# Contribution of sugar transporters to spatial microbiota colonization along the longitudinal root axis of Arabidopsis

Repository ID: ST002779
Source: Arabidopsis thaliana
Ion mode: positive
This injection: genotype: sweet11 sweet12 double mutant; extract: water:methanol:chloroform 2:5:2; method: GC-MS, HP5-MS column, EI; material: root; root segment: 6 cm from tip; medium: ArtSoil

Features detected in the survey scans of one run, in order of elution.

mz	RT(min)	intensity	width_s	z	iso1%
129.0	21.12	5.1e3	2	-	-
213.1	21.12	5.1e3	2	1	22
357.3	21.12	4.9e3	2	1	34
83.1	21.12	4.8e3	2	-	-
145.0	21.12	4.7e3	2	-	-
71.1	21.12	4.6e3	2	-	-
95.1	21.12	4.0e3	2	-	-
143.0	21.12	3.4e3	2	-	-
159.0	21.12	3.2e3	2	-	-
112.0	21.12	3.0e3	2	-	-
229.1	21.12	2.6e3	2	-	-
157.0	21.12	2.5e3	2	-	-
156.0	21.12	2.5e3	2	-	-
99.0	21.12	2.3e3	2	-	-
172.0	21.12	2.1e3	2	-	-
170.0	21.12	1.6e3	2	-	-
185.1	21.12	1.5e3	2	-	-
356.1	21.12	1.3e3	2	-	-
288.1	21.12	1.2e3	1	-	-
183.9	21.12	1.1e3	2	-	-
86.0	21.12	1.0e3	3	-	-
247.1	21.12	4.8e3	2	1	21
85.1	21.12	3.6e3	2	-	-
139.1	21.12	3.0e3	1	-	-
113.0	21.12	2.8e3	2	-	-
82.0	21.12	2.6e3	2	-	-
109.0	21.12	2.6e3	2	-	-
123.1	21.12	2.2e3	2	-	-
215.1	21.12	2.2e3	2	1	26
246.1	21.12	2.2e3	2	-	-
325.2	21.12	1.8e3	2	-	-
497.4	21.12	1.8e3	1	1	44
169.1	21.12	1.8e3	2	-	-
173.0	21.12	1.6e3	2	-	-
137.0	21.12	1.4e3	2	-	-
228.1	21.12	1.4e3	2	-	-
110.0	21.12	1.3e3	3	-	-
395.3	21.12	1.2e3	2	1	42
168.0	21.12	1.0e3	2	-	-
101.9	21.12	9.8e2	8	-	-
198.0	21.12	9.4e2	2	-	-
266.1	21.12	1.7e3	2	-	-
206.0	21.15	8.8e2	3	-	-
93.0	21.18	1.2e3	12	-	-
84.0	21.19	3.3e3	3	-	-
82.0	21.19	3.1e3	3	-	-
138.1	21.19	1.6e3	2	-	-
128.0	21.19	1.6e3	4	-	-
153.1	21.19	9.8e2	3	-	-
124.0	21.19	9.6e2	3	-	-
175.0	21.19	9.4e2	3	-	-
97.1	21.19	6.7e3	3	-	-
83.1	21.19	6.5e3	3	-	-
213.1	21.19	6.4e3	2	1	20
71.1	21.19	5.9e3	3	-	-
159.0	21.19	5.8e3	2	1	18
145.1	21.19	5.7e3	2	-	-
247.1	21.19	5.1e3	2	1	22
95.1	21.19	4.9e3	3	-	-
70.0	21.19	4.8e3	2	-	-
112.1	21.19	4.0e3	2	-	-
113.1	21.19	4.0e3	3	-	-
229.1	21.19	3.5e3	2	-	-
81.1	21.19	3.4e3	3	-	-
156.0	21.19	3.4e3	3	-	-
231.1	21.19	3.3e3	2	-	-
172.0	21.19	3.1e3	2	-	-
215.1	21.19	3.1e3	2	1	20
169.1	21.19	3.0e3	2	-	-
157.0	21.19	3.0e3	3	-	-
123.0	21.19	2.8e3	3	-	-
325.2	21.19	2.6e3	3	-	-
125.1	21.19	2.3e3	4	-	-
170.1	21.19	2.2e3	2	-	-
72.0	21.19	2.1e3	4	-	-
116.0	21.19	2.0e3	3	-	-
130.0	21.19	2.0e3	4	-	-
137.0	21.19	1.8e3	4	-	-
230.0	21.19	1.3e3	3	-	-
232.0	21.19	1.1e3	2	-	-
168.0	21.19	1.0e3	3	-	-
144.0	21.19	9.2e2	2	-	-
98.0	21.20	4.9e3	3	-	-
132.0	21.20	4.8e3	3	-	-
139.1	21.20	4.3e3	3	-	-
143.0	21.20	3.9e3	3	-	-
246.1	21.20	3.6e3	2	-	-
91.0	21.20	3.4e3	4	-	-
109.1	21.20	3.2e3	3	-	-
173.0	21.20	2.9e3	3	-	-
228.1	21.20	2.9e3	2	-	-
67.0	21.20	2.6e3	6	-	-
497.4	21.20	2.5e3	3	1	37
266.2	21.20	2.1e3	3	-	-
154.1	21.20	1.9e3	3	-	-
356.1	21.20	1.6e3	3	-	-
151.0	21.20	1.5e3	3	-	-
68.0	21.20	1.4e3	3	-	-
158.0	21.20	1.4e3	3	-	-
184.0	21.20	1.3e3	2	-	-
121.0	21.20	1.2e3	4	-	-
257.1	21.20	1.1e3	3	-	-
85.1	21.20	5.1e3	3	-	-
107.0	21.20	1.2e3	12	-	-
199.0	21.20	1.2e3	3	-	-
183.1	21.20	8.9e2	4	-	-
99.1	21.20	2.7e3	3	-	-
340.2	21.20	1.1e3	3	-	-
171.0	21.21	2.0e3	3	-	-
250.1	21.21	9.3e2	4	-	-
155.1	21.21	1.4e3	4	-	-
110.0	21.21	1.7e3	3	-	-
167.0	21.21	1.1e3	3	-	-
185.1	21.22	6.7e3	2	1	18
324.2	21.22	2.9e3	2	-	-
395.3	21.22	2.0e3	2	1	35
141.0	21.22	1.2e3	4	-	-
198.0	21.22	1.1e3	3	-	-
140.0	21.22	9.8e2	3	-	-
414.3	21.22	2.1e3	2	1	42
232.0	21.28	9.9e2	4	-	-
156.1	21.31	9.6e2	5	-	-
361.1	21.39	1.5e3	3	-	-
319.0	21.40	1.3e3	2	1	32
233.0	21.40	1.0e3	2	-	-
239.1	21.40	6.1e3	2	1	16
205.1	21.40	3.1e3	2	-	-
137.0	21.40	1.7e3	2	-	-
88.9	21.40	1.4e3	26	-	-
206.0	21.40	1.3e3	3	-	-
179.0	21.40	2.1e3	2	-	-
158.9	21.40	1.1e3	2	-	-
218.0	21.41	2.2e3	3	-	-
156.9	21.41	1.1e3	5	-	-
205.0	21.46	3.4e3	2	-	-
284.9	21.46	1.0e3	2	-	-
340.0	21.46	1.6e3	2	-	-
353.1	21.46	1.2e3	2	-	-
415.0	21.47	6.7e3	2	1	39
401.0	21.47	6.0e3	2	1	41
324.9	21.47	3.8e3	2	1	36
279.0	21.47	3.5e3	2	-	-
328.9	21.47	2.2e3	2	-	-
280.0	21.47	1.8e3	2	-	-
413.0	21.47	1.7e3	2	1	30
461.8	21.47	1.2e3	2	-	-
458.9	21.47	1.2e3	2	-	-
326.9	21.47	6.1e3	2	-	-
505.1	21.47	5.8e3	2	1	37
265.0	21.47	5.1e3	2	-	-
370.1	21.47	3.6e3	2	-	-
399.0	21.47	2.9e3	2	1	38
339.0	21.47	2.6e3	2	-	-
371.1	21.47	2.4e3	2	1	30
145.0	21.47	2.4e3	2	-	-
489.1	21.47	2.3e3	2	1	37
402.9	21.47	2.1e3	2	1	34
475.0	21.47	2.1e3	1	1	45
266.0	21.47	1.8e3	2	-	-
206.0	21.47	1.8e3	1	-	-
460.9	21.47	1.7e3	2	-	-
535.0	21.47	1.2e3	2	1	52
579.1	21.47	9.3e2	2	1	41
491.1	21.47	9.0e2	1	-	-
328.0	21.47	2.6e3	2	-	-
250.9	21.47	1.8e3	3	-	-
577.1	21.47	1.7e3	2	1	47
219.0	21.47	1.5e3	3	-	-
235.1	21.47	1.0e3	2	-	-
239.0	21.60	1.8e3	2	-	-
189.0	21.61	1.9e3	3	-	-
159.0	21.61	1.1e3	2	-	-
297.0	21.61	1.0e3	3	-	-
357.1	21.61	2.2e3	2	1	29
137.0	21.61	1.7e3	3	-	-
169.0	21.61	1.4e3	4	-	-
243.0	21.61	1.0e3	3	-	-
100.9	21.62	1.1e3	21	-	-
218.1	21.62	4.0e3	3	-	-
197.0	21.62	2.9e3	2	1	20
156.9	21.62	1.3e3	3	-	-
259.0	21.62	1.3e3	1	-	-
143.0	21.62	1.3e3	3	-	-
203.0	21.62	1.1e3	4	-	-
129.0	21.63	5.1e3	2	-	-
289.1	21.63	2.4e3	2	1	24
433.2	21.63	1.9e3	2	-	-
219.0	21.63	1.9e3	3	-	-
230.0	21.63	1.6e3	2	-	-
233.0	21.63	1.3e3	3	-	-
231.0	21.63	1.3e3	2	-	-
306.1	21.63	1.0e3	2	-	-
271.0	21.63	9.4e2	5	-	-
318.1	21.63	3.0e3	2	-	-
319.1	21.63	2.2e3	2	-	-
305.1	21.63	2.1e3	2	-	-
293.0	21.63	1.2e3	2	-	-
434.1	21.63	9.5e2	2	-	-
169.1	21.80	1.0e3	2	-	-
295.0	21.83	2.5e3	2	-	-
295.9	21.83	9.8e2	2	-	-
221.1	21.83	4.2e3	2	-	-
222.0	21.83	1.6e3	2	-	-
369.1	21.84	1.4e3	2	-	-
299.0	21.92	1.3e3	3	1	32
203.0	21.94	1.6e3	2	-	-
232.0	21.94	2.1e3	2	-	-
229.0	21.94	1.8e3	2	-	-
245.1	21.94	1.7e3	2	-	-
231.0	21.94	1.7e3	2	-	-
155.0	21.94	1.6e3	2	-	-
241.0	21.94	1.1e3	2	-	-
252.0	21.94	1.1e3	2	-	-
87.9	21.94	9.6e2	4	-	-
129.0	21.95	6.7e3	2	-	-
169.0	21.95	6.2e3	2	1	20
243.1	21.95	5.6e3	2	1	23
271.1	21.95	5.5e3	2	1	28
293.1	21.95	1.8e3	2	-	-
101.0	21.95	1.6e3	8	-	-
294.0	21.95	1.6e3	1	-	-
143.0	21.95	1.5e3	5	-	-
347.1	21.95	1.2e3	1	-	-
236.0	21.95	9.4e2	2	-	-
218.1	21.95	5.3e3	2	-	-
450.2	21.95	4.0e3	2	1	48
309.1	21.95	2.9e3	1	1	28
219.0	21.95	2.5e3	2	-	-
319.1	21.95	2.4e3	2	-	-
189.0	21.95	2.2e3	3	-	-
157.0	21.95	2.0e3	2	-	-
235.0	21.95	1.3e3	2	-	-
237.0	21.95	1.0e3	2	-	-
320.0	21.95	9.7e2	2	-	-
333.0	21.95	9.2e2	5	-	-
89.0	21.95	1.5e3	11	-	-
257.0	21.95	1.2e3	2	-	-
220.0	21.95	9.6e2	2	-	-
153.0	21.96	9.7e2	4	-	-
87.0	21.98	1.8e3	25	-	-
161.0	21.98	1.6e3	4	-	-
117.0	21.98	4.3e3	5	-	-
116.0	21.98	1.8e3	4	-	-
118.0	21.98	1.2e3	4	-	-
190.0	21.99	1.0e3	3	-	-
306.1	21.99	1.5e3	2	-	-
141.1	21.99	9.0e2	3	-	-
305.1	21.99	2.9e3	2	-	-
230.1	21.99	2.7e3	2	-	-
319.1	21.99	2.4e3	2	-	-
433.2	21.99	2.3e3	2	1	44
293.1	21.99	1.7e3	2	1	34
318.1	22.00	3.3e3	2	-	-
345.0	22.00	9.6e2	2	-	-
320.0	22.00	9.2e2	2	-	-
194.1	22.04	9.0e2	2	-	-
183.0	22.05	1.3e3	6	-	-
151.1	22.05	1.2e3	2	-	-
139.0	22.08	8.8e2	17	-	-
67.0	22.09	2.1e3	49	-	-
403.0	22.10	1.3e3	5	-	-
354.1	22.14	2.0e3	2	-	-
506.1	22.15	2.7e3	2	-	-
280.0	22.15	1.6e3	2	-	-
461.9	22.15	1.1e3	2	-	-
323.0	22.15	8.9e2	2	-	-
415.0	22.15	5.6e3	2	1	45
205.0	22.15	4.0e3	2	-	-
327.9	22.15	2.9e3	2	-	-
399.0	22.15	2.4e3	2	1	42
266.0	22.15	1.8e3	3	-	-
340.0	22.15	1.5e3	1	-	-
60.9	22.15	1.2e3	41	-	-
285.0	22.15	1.1e3	6	-	-
578.1	22.15	9.9e2	2	-	-
384.9	22.15	8.8e2	3	-	-
505.1	22.15	4.8e3	2	-	-
325.0	22.15	3.6e3	2	-	-
268.0	22.15	3.6e3	2	-	-
279.0	22.15	3.4e3	2	-	-
489.0	22.15	2.1e3	2	1	38
417.0	22.15	1.9e3	2	-	-
353.0	22.15	1.7e3	1	-	-
577.1	22.15	1.6e3	2	-	-
413.0	22.15	1.5e3	2	-	-
235.0	22.15	1.2e3	3	-	-
458.9	22.15	1.0e3	2	-	-
327.0	22.16	7.2e3	3	-	-
401.0	22.16	5.6e3	2	1	43
265.0	22.16	5.0e3	3	-	-
145.0	22.16	2.5e3	2	-	-
339.0	22.16	2.5e3	2	-	-
403.0	22.16	2.1e3	3	1	42
475.0	22.16	2.0e3	2	1	41
460.9	22.16	1.7e3	2	-	-
326.0	22.16	1.6e3	2	-	-
535.0	22.16	1.0e3	2	1	54
487.0	22.16	1.0e3	2	-	-
418.0	22.16	8.8e2	2	1	42
298.0	22.16	1.1e3	2	-	-
271.0	22.18	9.9e2	4	-	-
361.1	22.18	2.0e3	2	1	38
243.0	22.18	1.3e3	3	-	-
169.0	22.19	2.6e3	2	-	-
299.0	22.19	1.4e3	7	1	34
211.0	22.19	1.4e3	8	1	24
230.0	22.19	1.5e3	2	-	-
258.0	22.19	9.0e2	2	-	-
315.0	22.19	2.3e3	2	1	31
179.9	22.22	9.2e2	10	-	-
257.1	22.22	1.6e3	3	-	-
177.9	22.25	1.3e3	14	-	-
467.4	22.32	9.2e2	2	-	-
145.9	22.35	1.1e3	2	-	-
315.1	22.40	2.0e3	2	-	-
183.0	22.40	1.0e3	3	-	-
378.2	22.43	1.6e3	2	1	37
141.0	22.44	1.1e3	11	-	-
165.8	22.46	9.7e2	3	-	-
158.1	22.47	9.1e2	4	-	-
82.0	22.54	1.2e3	6	-	-
297.0	22.55	9.7e2	6	-	-
369.1	22.56	1.8e3	2	1	27
295.0	22.56	2.4e3	2	1	34
112.0	22.64	9.2e2	4	-	-
219.0	22.66	1.5e3	9	-	-
159.0	22.67	9.6e2	6	-	-
119.0	22.67	6.0e3	2	-	-
190.0	22.67	1.3e3	3	-	-
157.9	22.67	1.1e3	6	-	-
134.0	22.68	4.8e3	2	-	-
120.0	22.68	1.1e3	4	-	-
171.0	22.68	9.7e2	2	-	-
156.9	22.68	1.0e3	13	-	-
220.0	22.68	9.6e2	2	-	-
206.1	22.69	1.3e3	1	-	-
156.2	22.69	1.0e3	2	-	-
361.2	22.75	3.0e3	2	-	-
362.1	22.75	1.4e3	1	-	-
169.0	22.75	1.3e3	3	-	-
271.0	22.75	1.2e3	2	1	28
243.0	22.75	1.2e3	2	-	-
264.0	22.75	1.4e3	2	-	-
165.9	22.81	8.9e2	22	-	-
312.9	22.87	1.3e3	7	-	-
415.1	22.88	4.0e3	2	1	42
505.1	22.88	3.6e3	2	1	34
401.0	22.88	3.6e3	2	-	-
324.9	22.88	3.1e3	3	1	33
339.0	22.88	1.9e3	2	1	33
206.1	22.88	1.9e3	2	-	-
402.0	22.88	1.8e3	2	-	-
359.0	22.88	1.4e3	2	-	-
266.0	22.88	1.4e3	4	-	-
280.0	22.88	1.3e3	3	-	-
475.0	22.88	1.3e3	2	1	36
269.9	22.88	1.0e3	9	-	-
504.1	22.88	5.0e3	2	-	-
205.0	22.88	2.6e3	4	-	-
279.0	22.88	2.5e3	2	-	-
299.0	22.88	1.8e3	5	1	25
403.0	22.88	1.7e3	4	-	-
417.0	22.88	1.6e3	3	1	31
285.0	22.88	1.3e3	3	-	-
353.0	22.88	9.8e2	2	-	-
372.0	22.88	9.4e2	2	-	-
343.0	22.88	3.8e3	3	-	-
145.0	22.88	2.3e3	3	-	-
460.9	22.88	1.3e3	2	-	-
489.0	22.88	1.2e3	2	1	47
413.0	22.88	1.1e3	2	-	-
577.1	22.88	9.6e2	2	1	45
235.0	22.88	9.0e2	6	-	-
399.0	22.89	1.7e3	2	-	-
166.0	22.92	9.3e2	9	-	-
125.0	22.94	1.7e3	11	-	-
163.9	23.01	9.1e2	4	-	-
487.1	23.04	1.3e3	4	1	47
63.0	23.07	1.2e3	80	-	-
157.7	23.09	1.1e3	2	-	-
361.1	23.11	1.0e3	3	-	-
113.0	23.13	1.1e3	5	-	-
175.9	23.13	9.4e2	3	-	-
347.0	23.17	9.0e2	1	-	-
297.1	23.20	4.4e3	2	1	32
232.0	23.21	2.4e3	2	-	-
233.0	23.21	8.9e2	2	-	-
231.0	23.21	1.1e3	4	-	-
158.0	23.30	1.1e3	6	-	-
125.0	23.31	1.5e3	20	-	-
203.0	23.31	1.2e3	4	-	-
155.0	23.31	1.2e3	3	-	-
383.3	23.32	1.7e3	2	1	39
112.0	23.32	9.6e2	4	-	-
343.3	23.32	6.3e3	2	1	35
145.0	23.32	2.8e3	3	-	-
107.0	23.32	2.6e3	3	-	-
161.0	23.32	2.2e3	3	-	-
120.0	23.32	1.5e3	3	-	-
175.0	23.32	1.2e3	4	-	-
